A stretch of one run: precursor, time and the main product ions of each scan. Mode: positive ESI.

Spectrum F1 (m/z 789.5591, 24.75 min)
<peaks>
341.248(100%)
378.311(70%)
359.258(52%)
379.308(34%)
342.245(32%)
327.231(31%)
789.563(26%)
353.223(25%)
523.285(25%)
584.280(23%)
588.290(23%)
365.005(22%)
454.343(22%)
377.263(21%)
209.093(21%)
323.278(21%)
361.261(21%)
500.345(21%)
</peaks>

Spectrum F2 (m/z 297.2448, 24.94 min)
<peaks>
241.133(100%)
236.241(89%)
280.264(77%)
198.092(65%)
225.224(65%)
238.095(62%)
250.117(61%)
263.189(61%)
275.138(60%)
207.046(59%)
276.158(59%)
290.092(57%)
181.114(56%)
260.162(56%)
161.031(55%)
173.132(55%)
235.089(55%)
239.041(55%)
</peaks>

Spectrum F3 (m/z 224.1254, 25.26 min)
<peaks>
184.967(100%)
157.977(50%)
168.099(44%)
145.040(43%)
205.099(43%)
114.033(42%)
166.966(40%)
182.980(37%)
212.098(36%)
185.117(35%)
198.109(35%)
200.098(33%)
179.055(33%)
204.115(33%)
207.092(33%)
164.950(32%)
222.150(31%)
175.948(29%)
</peaks>

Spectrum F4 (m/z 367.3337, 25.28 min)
<peaks>
367.331(100%)
351.312(12%)
322.279(12%)
355.274(11%)
350.305(10%)
365.221(9%)
365.276(9%)
322.672(8%)
93.074(8%)
203.142(7%)
217.081(7%)
239.062(7%)
332.761(7%)
324.284(7%)
250.082(7%)
274.218(7%)
359.864(6%)
156.081(6%)
</peaks>

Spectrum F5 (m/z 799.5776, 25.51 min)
<peaks>
355.262(100%)
356.269(46%)
373.271(39%)
391.279(28%)
371.216(23%)
632.929(23%)
392.227(22%)
595.402(21%)
593.904(21%)
337.251(20%)
343.265(20%)
161.138(20%)
353.246(20%)
171.099(19%)
390.729(19%)
394.270(19%)
389.271(18%)
225.174(17%)
</peaks>

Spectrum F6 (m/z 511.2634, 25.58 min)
<peaks>
468.776(100%)
429.247(84%)
447.238(82%)
509.230(82%)
511.263(70%)
496.270(66%)
465.246(65%)
509.331(65%)
317.156(64%)
344.163(64%)
147.116(62%)
501.156(60%)
97.027(59%)
323.143(59%)
411.217(57%)
225.099(56%)
356.263(56%)
359.160(56%)
</peaks>

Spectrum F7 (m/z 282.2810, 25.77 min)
<peaks>
238.251(100%)
282.282(34%)
233.130(26%)
192.077(23%)
260.133(18%)
206.117(18%)
169.059(15%)
216.118(15%)
225.210(15%)
214.111(15%)
154.038(14%)
248.149(14%)
134.965(14%)
196.099(14%)
249.067(14%)
249.102(14%)
274.161(14%)
275.230(14%)
</peaks>

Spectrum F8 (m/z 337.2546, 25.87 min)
<peaks>
317.227(100%)
335.226(80%)
319.234(60%)
299.210(54%)
317.218(47%)
137.112(45%)
296.162(45%)
279.183(44%)
160.113(43%)
309.091(43%)
272.332(42%)
287.136(42%)
191.072(41%)
247.149(41%)
324.127(41%)
306.183(40%)
316.197(40%)
79.894(39%)
</peaks>

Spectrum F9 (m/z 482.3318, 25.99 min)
<peaks>
464.321(100%)
464.255(85%)
462.312(76%)
480.308(71%)
147.116(65%)
135.120(64%)
465.306(63%)
321.268(61%)
445.300(59%)
269.195(52%)
299.265(51%)
387.258(51%)
429.222(51%)
221.146(49%)
256.216(49%)
476.330(49%)
426.270(48%)
426.318(48%)
</peaks>

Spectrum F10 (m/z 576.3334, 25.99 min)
<peaks>
558.331(100%)
149.057(62%)
558.314(60%)
447.235(59%)
505.277(55%)
365.203(53%)
264.266(52%)
528.313(50%)
199.132(48%)
335.109(47%)
336.236(47%)
119.088(45%)
252.317(45%)
423.750(45%)
354.248(45%)
147.057(44%)
136.921(42%)
335.305(42%)
</peaks>

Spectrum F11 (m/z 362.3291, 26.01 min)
<peaks>
362.328(100%)
353.193(61%)
337.040(50%)
344.320(38%)
294.143(35%)
341.200(35%)
203.147(34%)
276.108(34%)
119.094(33%)
253.142(33%)
297.145(32%)
120.092(32%)
193.131(32%)
149.062(31%)
191.108(31%)
272.916(31%)
121.101(31%)
305.147(31%)
</peaks>

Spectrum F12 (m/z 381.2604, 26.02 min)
<peaks>
381.255(100%)
98.982(39%)
379.257(35%)
363.210(34%)
334.181(33%)
135.120(28%)
353.174(28%)
367.121(28%)
359.133(28%)
333.890(27%)
358.053(27%)
362.003(27%)
369.169(27%)
168.142(27%)
379.250(27%)
248.067(26%)
325.701(26%)
185.122(26%)
</peaks>

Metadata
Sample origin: Mus musculus
Mass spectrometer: maXis
This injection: material: feces
Study: Autism MIA mouse model 20140808
Keywords: proteomics
